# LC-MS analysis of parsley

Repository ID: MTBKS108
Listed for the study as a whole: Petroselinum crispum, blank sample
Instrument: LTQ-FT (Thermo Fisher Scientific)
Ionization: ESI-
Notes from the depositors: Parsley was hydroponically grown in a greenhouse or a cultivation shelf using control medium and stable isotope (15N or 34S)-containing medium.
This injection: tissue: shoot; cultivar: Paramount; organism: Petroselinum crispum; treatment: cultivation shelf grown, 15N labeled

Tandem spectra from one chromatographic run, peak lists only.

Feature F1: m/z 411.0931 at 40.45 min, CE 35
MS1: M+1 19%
	367.087; 999
	393.136; 44
	350.942; 39
	163.046; 38
	326.980; 31
	323.210; 27
	377.100; 23
	257.129; 17
	340.913; 12
	396.155; 10

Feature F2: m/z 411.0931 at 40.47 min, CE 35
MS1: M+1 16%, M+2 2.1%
	367.073; 999
	162.924; 136
	351.159; 28
	392.166; 23
	249.208; 20
	240.918; 20
	153.100; 19
	207.169; 17
	325.173; 15
	393.290; 11

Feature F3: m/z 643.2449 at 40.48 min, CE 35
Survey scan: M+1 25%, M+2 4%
	627.179; 999
	601.322; 609
	603.515; 499
	556.514; 431
	443.049; 363
	447.229; 314
	469.443; 305
	276.782; 288
	235.060; 244
	521.198; 217

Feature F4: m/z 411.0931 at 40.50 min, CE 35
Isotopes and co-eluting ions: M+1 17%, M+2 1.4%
	367.221; 999
	163.004; 187
	351.097; 108
	241.056; 73
	363.371; 46
	279.076; 43
	393.333; 33
	362.073; 21
	119.000; 17
	179.143; 16

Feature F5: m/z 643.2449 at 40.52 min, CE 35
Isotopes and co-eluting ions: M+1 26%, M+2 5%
	627.369; 999
	601.314; 874
	469.306; 667
	615.458; 485
	487.146; 411
	514.186; 249
	483.400; 196
	443.503; 165
	307.280; 149
	609.276; 146

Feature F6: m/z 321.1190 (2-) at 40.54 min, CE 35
	303.222; 999
	217.024; 777
	306.207; 341
	261.050; 341
	292.219; 300
	277.173; 237
	266.188; 195
	165.169; 190
	218.105; 164
	213.207; 151

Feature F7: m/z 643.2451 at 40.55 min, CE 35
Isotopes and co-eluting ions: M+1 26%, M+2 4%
	469.317; 999
	601.222; 993
	627.268; 696
	483.070; 638
	559.286; 438
	615.553; 431
	433.243; 351
	447.136; 308
	449.296; 284
	515.114; 277

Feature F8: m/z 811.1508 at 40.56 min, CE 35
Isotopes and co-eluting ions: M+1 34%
	605.325; 999
	766.918; 919
	723.266; 840
	519.257; 808
	561.232; 341
	563.337; 127
	663.272; 57
	603.184; 55
	585.299; 41
	725.208; 21

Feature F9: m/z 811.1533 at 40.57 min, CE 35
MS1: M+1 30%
	605.334; 999
	519.313; 990
	723.263; 990
	766.945; 947
	561.230; 380
	563.323; 90
	603.209; 86
	585.237; 47
	663.286; 47
	725.047; 39

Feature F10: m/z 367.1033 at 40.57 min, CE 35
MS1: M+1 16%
	162.955; 999
	119.034; 167
	349.024; 16
	203.216; 13
	204.088; 11
	235.183; 10

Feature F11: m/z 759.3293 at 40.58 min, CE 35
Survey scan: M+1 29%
	437.366; 999
	715.309; 830
	483.325; 708
	673.286; 500
	741.160; 376
	551.366; 297
	597.516; 177
	639.539; 172
	579.402; 154
	671.384; 141

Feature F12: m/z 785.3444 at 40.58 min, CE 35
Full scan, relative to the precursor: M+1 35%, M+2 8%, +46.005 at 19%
	741.301; 999
	463.318; 583
	767.266; 513
	609.281; 429
	462.324; 372
	699.250; 278
	461.429; 126
	695.135; 106
	677.349; 100
	411.149; 95

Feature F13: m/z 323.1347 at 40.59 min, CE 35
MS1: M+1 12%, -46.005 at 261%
	279.204; 999
	160.969; 218
	243.278; 153
	235.058; 143
	233.073; 106
	203.054; 87
	179.116; 86
	224.847; 66
	174.828; 59
	209.224; 52

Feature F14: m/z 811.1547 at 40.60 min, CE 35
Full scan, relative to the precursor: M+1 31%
	723.175; 999
	519.278; 951
	766.925; 698
	605.272; 517
	561.296; 346
	603.052; 70
	563.292; 46
	585.280; 45
	663.322; 44
	724.741; 30

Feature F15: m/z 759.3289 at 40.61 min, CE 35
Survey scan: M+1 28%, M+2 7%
	437.370; 999
	715.525; 740
	483.403; 594
	673.158; 420
	551.254; 316
	639.452; 233
	741.292; 165
	637.412; 116
	579.603; 111
	699.367; 107

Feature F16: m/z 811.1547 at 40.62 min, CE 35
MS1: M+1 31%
	519.200; 999
	723.191; 970
	766.962; 891
	605.212; 419
	561.240; 285
	585.248; 83
	602.995; 72
	663.279; 58
	724.332; 44
	477.161; 42

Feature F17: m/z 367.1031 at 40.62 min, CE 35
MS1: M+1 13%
	163.001; 999
	119.029; 145
	204.924; 11

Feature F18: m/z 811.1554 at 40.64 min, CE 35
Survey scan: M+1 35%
	519.272; 999
	723.232; 866
	766.916; 832
	561.248; 309
	605.235; 217
	603.125; 66
	663.235; 47
	724.229; 36
	520.309; 34
	585.208; 33

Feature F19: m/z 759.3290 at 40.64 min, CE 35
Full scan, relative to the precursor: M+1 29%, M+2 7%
	715.509; 999
	483.330; 972
	437.206; 823
	673.359; 765
	639.494; 434
	741.438; 382
	740.528; 320
	551.321; 263
	699.503; 164
	629.386; 152

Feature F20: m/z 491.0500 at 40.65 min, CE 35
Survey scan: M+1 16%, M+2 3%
	447.149; 999
	405.132; 174
	473.116; 51
	283.158; 22
	445.331; 12

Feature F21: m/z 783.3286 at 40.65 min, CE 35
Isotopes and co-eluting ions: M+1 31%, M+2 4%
	461.327; 999
	739.227; 517
	695.310; 433
	697.462; 277
	765.417; 190
	277.025; 111
	661.063; 82
	694.465; 75
	561.308; 58
	531.546; 53

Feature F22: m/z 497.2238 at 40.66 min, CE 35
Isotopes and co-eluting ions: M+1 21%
	479.216; 999
	321.246; 859
	437.358; 648
	461.400; 420
	175.053; 403
	451.279; 280
	379.288; 262
	160.957; 172
	391.398; 154
	417.378; 112

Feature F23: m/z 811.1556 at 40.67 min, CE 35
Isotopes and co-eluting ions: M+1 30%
	519.173; 999
	766.950; 649
	723.166; 547
	520.327; 304
	561.194; 268
	724.257; 195
	767.896; 182
	605.243; 96
	603.057; 78
	562.196; 61

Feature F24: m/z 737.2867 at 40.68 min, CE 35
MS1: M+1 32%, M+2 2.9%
	415.296; 999
	693.303; 852
	651.405; 541
	561.404; 389
	276.954; 362
	719.231; 247
	701.559; 234
	675.391; 230
	615.561; 199
	531.082; 198

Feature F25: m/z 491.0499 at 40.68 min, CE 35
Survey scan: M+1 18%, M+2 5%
	447.165; 999
	405.159; 171
	473.202; 54
	283.118; 26

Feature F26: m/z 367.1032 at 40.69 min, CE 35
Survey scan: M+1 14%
	162.992; 999
	118.941; 135
	349.138; 16
	187.041; 16

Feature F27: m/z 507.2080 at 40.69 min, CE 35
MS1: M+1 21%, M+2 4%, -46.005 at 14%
	461.236; 999
	489.385; 22
	391.298; 13
	389.185; 12
	463.172; 11
	341.362; 11

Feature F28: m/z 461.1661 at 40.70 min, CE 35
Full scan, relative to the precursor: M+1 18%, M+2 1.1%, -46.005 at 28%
	415.222; 999
	148.965; 18
	293.139; 18
	373.255; 17
	367.229; 14
	299.178; 13
	329.128; 11
	311.066; 11

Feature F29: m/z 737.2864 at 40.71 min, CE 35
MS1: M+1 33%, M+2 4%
	693.212; 999
	415.202; 744
	719.485; 330
	630.323; 197
	320.708; 195
	545.368; 193
	651.405; 166
	276.935; 158
	332.948; 155
	663.484; 139

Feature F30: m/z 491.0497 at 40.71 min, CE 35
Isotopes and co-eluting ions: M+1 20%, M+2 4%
	447.146; 999
	405.124; 161
	473.163; 63
	283.109; 25
	445.223; 19

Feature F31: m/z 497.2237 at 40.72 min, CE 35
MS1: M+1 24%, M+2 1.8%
	479.285; 999
	451.337; 821
	437.324; 693
	321.230; 636
	174.978; 435
	379.279; 245
	417.346; 231
	461.252; 210
	157.067; 155
	453.287; 152

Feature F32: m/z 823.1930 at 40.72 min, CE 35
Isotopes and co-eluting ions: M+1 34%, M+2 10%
	779.408; 999
	410.922; 784
	778.431; 643
	804.803; 639
	701.159; 429
	614.312; 252
	719.521; 224
	563.697; 218
	798.985; 156
	367.067; 149

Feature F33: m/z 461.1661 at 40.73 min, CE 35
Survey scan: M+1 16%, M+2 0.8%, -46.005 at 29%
	415.199; 999
	373.253; 12

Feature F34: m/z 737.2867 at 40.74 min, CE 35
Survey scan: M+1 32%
	415.261; 999
	692.849; 594
	719.286; 374
	651.363; 334
	441.407; 319
	485.212; 293
	417.082; 234
	693.525; 217
	277.179; 200
	545.253; 191

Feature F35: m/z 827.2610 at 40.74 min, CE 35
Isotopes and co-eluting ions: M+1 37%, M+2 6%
	783.064; 999
	651.466; 730
	808.899; 658
	697.347; 511
	741.475; 353
	387.219; 325
	738.285; 270
	807.884; 259
	488.299; 256
	765.488; 251

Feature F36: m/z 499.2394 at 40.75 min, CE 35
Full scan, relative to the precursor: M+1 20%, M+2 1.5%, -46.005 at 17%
	453.321; 999
	457.335; 23
	322.287; 14
	438.326; 14
	439.357; 12
	455.177; 11
	413.220; 11
	481.071; 11
	462.248; 11

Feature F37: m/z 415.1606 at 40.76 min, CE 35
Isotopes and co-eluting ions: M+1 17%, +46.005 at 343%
	148.958; 999
	191.064; 315
	220.863; 231
	130.944; 212
	251.009; 194
	293.139; 163
	142.963; 138
	311.000; 117
	160.941; 91
	371.146; 50

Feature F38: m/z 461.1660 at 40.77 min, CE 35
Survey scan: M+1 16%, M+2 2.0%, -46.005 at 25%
	415.193; 999
	293.133; 11

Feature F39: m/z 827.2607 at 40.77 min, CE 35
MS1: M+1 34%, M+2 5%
	783.366; 999
	741.421; 916
	809.602; 853
	651.508; 728
	808.852; 391
	782.235; 350
	411.174; 327
	387.247; 324
	650.502; 290
	487.206; 278

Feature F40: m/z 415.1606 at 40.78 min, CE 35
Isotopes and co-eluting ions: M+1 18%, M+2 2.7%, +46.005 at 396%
	148.949; 999
	220.915; 258
	191.022; 243
	250.909; 218
	311.020; 182
	293.206; 181
	130.987; 125
	142.952; 98
	160.998; 74
	275.272; 34

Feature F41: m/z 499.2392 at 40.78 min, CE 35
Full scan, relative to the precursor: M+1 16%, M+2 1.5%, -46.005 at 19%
	453.308; 999
	457.293; 30
	481.337; 19
	463.109; 15
	438.651; 14

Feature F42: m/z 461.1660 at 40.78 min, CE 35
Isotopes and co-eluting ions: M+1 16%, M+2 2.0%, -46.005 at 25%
	416.207; 999
	415.242; 549
	367.137; 59
	293.109; 54
	329.135; 48
	373.276; 37
	299.028; 36
	160.988; 28
	149.042; 24
	443.279; 21

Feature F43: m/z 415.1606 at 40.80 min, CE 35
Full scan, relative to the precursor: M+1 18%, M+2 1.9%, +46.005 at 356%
	148.983; 999
	191.107; 342
	130.958; 240
	220.913; 230
	250.890; 216
	293.109; 148
	160.883; 110
	143.044; 107
	310.932; 97
	275.202; 52

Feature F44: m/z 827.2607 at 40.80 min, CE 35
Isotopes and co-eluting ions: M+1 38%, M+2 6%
	783.126; 999
	741.286; 972
	651.508; 853
	809.287; 574
	650.351; 440
	697.366; 269
	665.420; 254
	747.198; 234
	808.255; 199
	643.641; 186

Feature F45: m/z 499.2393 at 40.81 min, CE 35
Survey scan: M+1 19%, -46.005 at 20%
	453.315; 999
	457.311; 16

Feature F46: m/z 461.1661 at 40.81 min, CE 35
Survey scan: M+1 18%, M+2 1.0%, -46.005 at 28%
	416.240; 999
	415.262; 371
	367.283; 65
	443.172; 64
	293.204; 64
	373.109; 58
	329.282; 58
	148.850; 55
	374.339; 54
	300.179; 28

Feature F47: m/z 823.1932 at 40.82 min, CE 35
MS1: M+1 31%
	778.218; 999
	779.136; 636
	411.027; 616
	805.404; 347
	703.435; 321
	804.446; 260
	321.219; 230
	606.340; 202
	737.309; 198
	807.975; 193

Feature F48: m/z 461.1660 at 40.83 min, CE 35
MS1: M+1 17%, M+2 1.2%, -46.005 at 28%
	416.207; 999
	415.235; 216
	293.178; 50
	373.226; 30
	329.176; 25
	148.990; 23
	367.249; 22
	233.150; 19
	443.220; 18
	299.079; 13

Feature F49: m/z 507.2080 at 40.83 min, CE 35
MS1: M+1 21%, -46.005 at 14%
	463.403; 999
	491.290; 367
	465.267; 271
	462.759; 114
	447.210; 111
	347.331; 96
	449.418; 92
	333.215; 54
	461.413; 42
	283.025; 41

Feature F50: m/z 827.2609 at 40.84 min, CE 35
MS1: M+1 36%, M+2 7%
	783.513; 999
	741.402; 452
	809.455; 332
	651.569; 303
	650.634; 252
	739.491; 242
	810.396; 202
	487.362; 193
	705.772; 186
	807.564; 139

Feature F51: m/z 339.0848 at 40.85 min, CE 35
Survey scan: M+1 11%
	223.043; 999
	295.190; 236
	277.153; 223
	132.992; 137
	179.083; 93
	114.991; 55
	321.110; 48
	164.063; 39
	192.148; 27
	193.120; 19

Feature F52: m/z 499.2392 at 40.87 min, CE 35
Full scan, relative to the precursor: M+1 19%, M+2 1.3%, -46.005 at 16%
	455.366; 999
	454.383; 126
	453.345; 21
	463.313; 14
	465.349; 11
	327.379; 11
	457.293; 11

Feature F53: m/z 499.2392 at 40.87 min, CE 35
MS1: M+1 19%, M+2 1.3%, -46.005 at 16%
	454.398; 999
	453.349; 222
	437.427; 33
	458.344; 31
	464.302; 29
	174.206; 20
	456.168; 17
	457.388; 17
	481.837; 15
	463.298; 14

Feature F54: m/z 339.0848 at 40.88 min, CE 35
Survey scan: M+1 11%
	223.056; 999
	277.169; 237
	295.104; 223
	132.973; 139
	179.107; 75
	191.018; 60
	115.004; 50
	321.024; 48
	192.102; 45
	164.016; 35

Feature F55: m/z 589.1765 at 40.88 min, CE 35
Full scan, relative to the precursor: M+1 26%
	417.282; 999
	571.301; 503
	545.341; 428
	527.261; 318
	529.276; 297
	399.172; 291
	373.270; 253
	241.075; 69
	285.190; 39
	553.256; 39

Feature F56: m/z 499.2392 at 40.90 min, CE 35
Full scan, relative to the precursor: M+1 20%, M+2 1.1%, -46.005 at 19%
	455.312; 999
	454.551; 433
	457.338; 105
	459.345; 70
	463.321; 67
	453.494; 44
	413.216; 39
	415.127; 32
	441.219; 28
	411.291; 24

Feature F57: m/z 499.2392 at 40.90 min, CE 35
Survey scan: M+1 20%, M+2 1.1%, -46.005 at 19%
	454.339; 999
	453.312; 252
	462.215; 32
	464.258; 30
	457.920; 30
	482.417; 27
	437.275; 24
	458.550; 19
	412.185; 16
	481.312; 13

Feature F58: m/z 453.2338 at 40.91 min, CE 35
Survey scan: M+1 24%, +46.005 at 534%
	321.215; 999
	160.969; 85
	233.096; 17
	293.112; 15
	158.995; 11

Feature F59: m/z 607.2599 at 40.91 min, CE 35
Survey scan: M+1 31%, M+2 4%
	589.383; 999
	547.389; 142
	571.248; 104
	563.391; 96
	445.279; 65
	175.030; 56
	335.140; 49
	173.010; 41
	489.539; 34
	562.471; 33

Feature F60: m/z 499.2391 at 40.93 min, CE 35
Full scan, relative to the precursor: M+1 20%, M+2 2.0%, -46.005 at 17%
	454.324; 999
	464.392; 29
	462.268; 19
	482.383; 11

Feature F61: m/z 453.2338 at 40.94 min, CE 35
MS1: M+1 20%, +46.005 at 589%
	321.320; 999
	160.988; 86
	225.120; 15
	233.142; 15
	415.178; 12
	292.950; 12

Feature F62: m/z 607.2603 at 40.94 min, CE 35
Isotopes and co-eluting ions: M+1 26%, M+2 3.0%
	589.315; 999
	547.329; 144
	571.483; 109
	563.460; 96
	588.702; 79
	335.067; 47
	489.322; 45
	561.254; 43
	461.324; 31
	527.464; 31

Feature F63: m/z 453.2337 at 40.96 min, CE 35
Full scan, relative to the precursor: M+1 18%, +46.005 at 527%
	321.305; 999
	160.976; 61
	293.043; 19
	225.179; 18
	233.086; 17
	195.055; 13
	158.970; 12

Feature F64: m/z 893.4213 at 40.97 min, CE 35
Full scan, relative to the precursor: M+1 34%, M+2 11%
	439.249; 999
	477.369; 874
	849.436; 793
	875.226; 671
	848.723; 629
	731.308; 578
	807.288; 480
	874.363; 261
	577.013; 224
	863.389; 201

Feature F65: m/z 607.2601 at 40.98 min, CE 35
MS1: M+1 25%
	589.355; 999
	563.284; 178
	547.397; 155
	335.215; 76
	173.161; 57
	571.369; 49
	535.427; 28
	214.981; 27
	489.483; 22
	174.989; 21

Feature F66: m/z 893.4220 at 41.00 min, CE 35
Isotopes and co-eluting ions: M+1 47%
	439.384; 999
	875.512; 329
	848.578; 312
	806.929; 189
	716.537; 162
	717.494; 153
	477.556; 140
	874.117; 139
	719.958; 137
	807.632; 104

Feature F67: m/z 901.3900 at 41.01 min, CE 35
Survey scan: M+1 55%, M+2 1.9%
	439.299; 999
	857.502; 622
	461.294; 390
	725.541; 355
	882.373; 328
	814.897; 249
	738.316; 209
	883.174; 193
	813.481; 184
	815.517; 152

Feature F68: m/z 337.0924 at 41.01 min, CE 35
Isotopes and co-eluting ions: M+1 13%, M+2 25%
	191.010; 999
	162.983; 60
	173.114; 10

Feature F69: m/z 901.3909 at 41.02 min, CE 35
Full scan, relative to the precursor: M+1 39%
	439.393; 999
	857.449; 325
	461.351; 261
	725.469; 241
	815.525; 128
	856.417; 111
	739.347; 106
	738.368; 100
	883.445; 82
	566.363; 76

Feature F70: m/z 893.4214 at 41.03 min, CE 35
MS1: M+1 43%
	439.368; 999
	849.331; 555
	451.665; 259
	875.446; 254
	715.972; 234
	431.302; 198
	477.277; 190
	855.726; 180
	716.625; 177
	848.644; 151

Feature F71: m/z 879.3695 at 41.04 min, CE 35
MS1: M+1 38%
	439.300; 999
	835.410; 118
	792.484; 67
	702.360; 63
	834.317; 48
	861.367; 40
	615.309; 38
	860.443; 29
	793.558; 22
	693.320; 21

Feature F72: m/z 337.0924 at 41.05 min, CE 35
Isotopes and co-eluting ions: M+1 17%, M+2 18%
	190.998; 999
	163.041; 53

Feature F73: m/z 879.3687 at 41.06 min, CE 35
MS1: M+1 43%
	439.372; 999
	835.330; 103
	793.486; 81
	702.531; 70
	834.442; 49
	860.371; 36
	792.305; 33
	856.938; 33
	817.731; 27
	861.614; 27

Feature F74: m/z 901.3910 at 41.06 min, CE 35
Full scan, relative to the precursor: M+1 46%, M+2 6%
	439.322; 999
	857.401; 412
	461.291; 240
	823.202; 165
	856.384; 108
	833.966; 105
	738.523; 104
	883.454; 94
	882.777; 93
	507.236; 83

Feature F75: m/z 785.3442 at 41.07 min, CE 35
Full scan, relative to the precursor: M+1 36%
	741.371; 999
	485.314; 275
	740.656; 242
	767.369; 198
	699.384; 173
	609.436; 136
	447.258; 133
	439.207; 131
	285.203; 125
	663.298; 110

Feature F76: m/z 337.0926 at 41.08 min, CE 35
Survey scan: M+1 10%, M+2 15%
	191.010; 999
	163.078; 48

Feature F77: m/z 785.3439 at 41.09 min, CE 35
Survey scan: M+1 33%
	741.485; 999
	740.778; 331
	767.133; 310
	609.190; 309
	447.264; 261
	285.093; 222
	663.301; 151
	485.124; 144
	439.234; 131
	284.149; 102

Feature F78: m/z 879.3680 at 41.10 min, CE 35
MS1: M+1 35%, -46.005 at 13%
	439.316; 999
	835.315; 170
	793.310; 89
	702.373; 38
	757.675; 28
	792.321; 23
	703.555; 21
	717.290; 20
	666.887; 20
	856.441; 20

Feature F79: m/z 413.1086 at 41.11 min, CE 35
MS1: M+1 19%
	369.328; 999
	367.192; 248
	385.164; 97
	395.065; 96
	208.965; 92
	258.171; 86
	257.311; 76
	353.657; 63
	194.191; 52
	251.171; 45

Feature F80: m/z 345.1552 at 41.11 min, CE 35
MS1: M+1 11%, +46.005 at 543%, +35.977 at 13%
	183.033; 999
	161.023; 525
	112.971; 52
	158.951; 40
	143.002; 39
	101.003; 39
	147.129; 32
	301.188; 14
	124.855; 13
	225.212; 11

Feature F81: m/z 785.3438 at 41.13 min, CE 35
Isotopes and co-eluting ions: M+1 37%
	741.407; 999
	447.003; 248
	740.306; 223
	766.564; 136
	609.402; 124
	285.077; 119
	767.474; 96
	439.251; 93
	485.237; 83
	663.284; 67

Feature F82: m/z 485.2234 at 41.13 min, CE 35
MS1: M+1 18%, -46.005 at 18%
	439.342; 999
	467.304; 21
	443.306; 13
	441.251; 11
	275.196; 10

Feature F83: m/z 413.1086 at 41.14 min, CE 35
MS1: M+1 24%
	369.344; 999
	259.132; 249
	241.022; 248
	367.006; 135
	395.390; 130
	269.032; 104
	256.890; 98
	251.073; 90
	384.023; 86
	258.154; 80

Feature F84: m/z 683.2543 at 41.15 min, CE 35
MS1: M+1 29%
	507.377; 999
	665.392; 266
	489.515; 116
	511.140; 57
	647.745; 44
	664.640; 42
	639.466; 34
	520.895; 33
	478.346; 30
	621.533; 29

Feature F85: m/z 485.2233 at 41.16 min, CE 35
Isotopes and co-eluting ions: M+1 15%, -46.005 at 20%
	439.288; 999

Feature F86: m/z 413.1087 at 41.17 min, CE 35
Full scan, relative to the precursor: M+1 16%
	369.212; 999
	258.143; 105
	257.133; 95
	163.032; 44
	341.263; 43
	232.932; 36
	327.381; 31
	242.071; 30
	240.958; 30
	367.249; 29

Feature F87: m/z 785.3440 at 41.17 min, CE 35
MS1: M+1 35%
	741.370; 999
	740.715; 139
	609.386; 137
	767.225; 135
	447.221; 120
	699.354; 66
	327.122; 59
	763.240; 42
	736.789; 39
	695.285; 38

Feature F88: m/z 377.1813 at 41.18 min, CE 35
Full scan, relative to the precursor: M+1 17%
	331.238; 999
	347.122; 83
	359.336; 75
	161.108; 62
	333.147; 62
	178.933; 29
	315.387; 26
	142.824; 20
	215.108; 18
	345.009; 16

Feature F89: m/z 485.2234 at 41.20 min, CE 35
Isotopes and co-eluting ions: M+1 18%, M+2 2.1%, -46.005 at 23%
	439.285; 999

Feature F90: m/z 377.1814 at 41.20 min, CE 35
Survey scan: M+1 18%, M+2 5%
	331.255; 999
	347.103; 110
	359.338; 71
	160.883; 65
	178.844; 22
	214.981; 22
	143.012; 21
	112.972; 20
	346.418; 18
	317.357; 15

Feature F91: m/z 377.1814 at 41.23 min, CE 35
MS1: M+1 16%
	331.161; 999
	347.129; 181
	359.291; 177
	161.165; 49
	355.291; 45
	333.195; 38
	178.850; 25
	289.159; 25
	113.118; 23
	305.278; 22

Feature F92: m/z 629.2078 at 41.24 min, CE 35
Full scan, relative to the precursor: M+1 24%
	457.237; 999
	611.420; 112
	569.220; 37
	439.287; 32
	551.277; 16
	610.704; 14

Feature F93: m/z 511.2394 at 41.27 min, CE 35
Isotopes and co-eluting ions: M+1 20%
	465.321; 999
	493.342; 69
	451.443; 65
	335.322; 46
	379.323; 46
	393.220; 38
	464.246; 34
	492.404; 20
	367.321; 17
	469.315; 15

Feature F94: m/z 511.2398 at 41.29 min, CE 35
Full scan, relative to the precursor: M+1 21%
	465.298; 999
	493.281; 75
	335.213; 49
	451.320; 41
	379.383; 39
	464.232; 31
	393.364; 24
	475.331; 17
	175.000; 16
	347.174; 16

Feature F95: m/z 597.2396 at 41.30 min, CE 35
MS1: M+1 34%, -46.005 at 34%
	579.570; 999
	429.296; 645
	555.243; 545
	509.422; 520
	578.261; 509
	421.182; 492
	387.318; 490
	361.286; 395
	457.158; 391
	495.390; 370

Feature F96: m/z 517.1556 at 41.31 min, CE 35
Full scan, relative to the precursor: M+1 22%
	473.226; 999
	499.321; 680
	399.180; 649
	417.216; 224
	459.298; 46
	381.133; 12
	285.123; 11

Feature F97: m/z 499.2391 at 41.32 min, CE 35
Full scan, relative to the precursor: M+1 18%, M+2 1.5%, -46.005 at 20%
	453.313; 999

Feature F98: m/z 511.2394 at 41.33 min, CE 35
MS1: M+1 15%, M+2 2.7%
	465.301; 999
	464.469; 109
	493.351; 53
	335.243; 34
	451.432; 33
	492.353; 21
	379.189; 16
	467.369; 16
	465.956; 12
	393.383; 12

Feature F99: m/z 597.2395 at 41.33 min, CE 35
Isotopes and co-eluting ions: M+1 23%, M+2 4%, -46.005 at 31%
	578.828; 999
	465.378; 864
	551.144; 626
	553.395; 578
	447.264; 491
	429.188; 437
	507.361; 335
	552.435; 329
	477.205; 327
	387.079; 266

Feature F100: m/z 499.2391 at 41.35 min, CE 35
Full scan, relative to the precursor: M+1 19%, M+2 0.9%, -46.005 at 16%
	453.296; 999
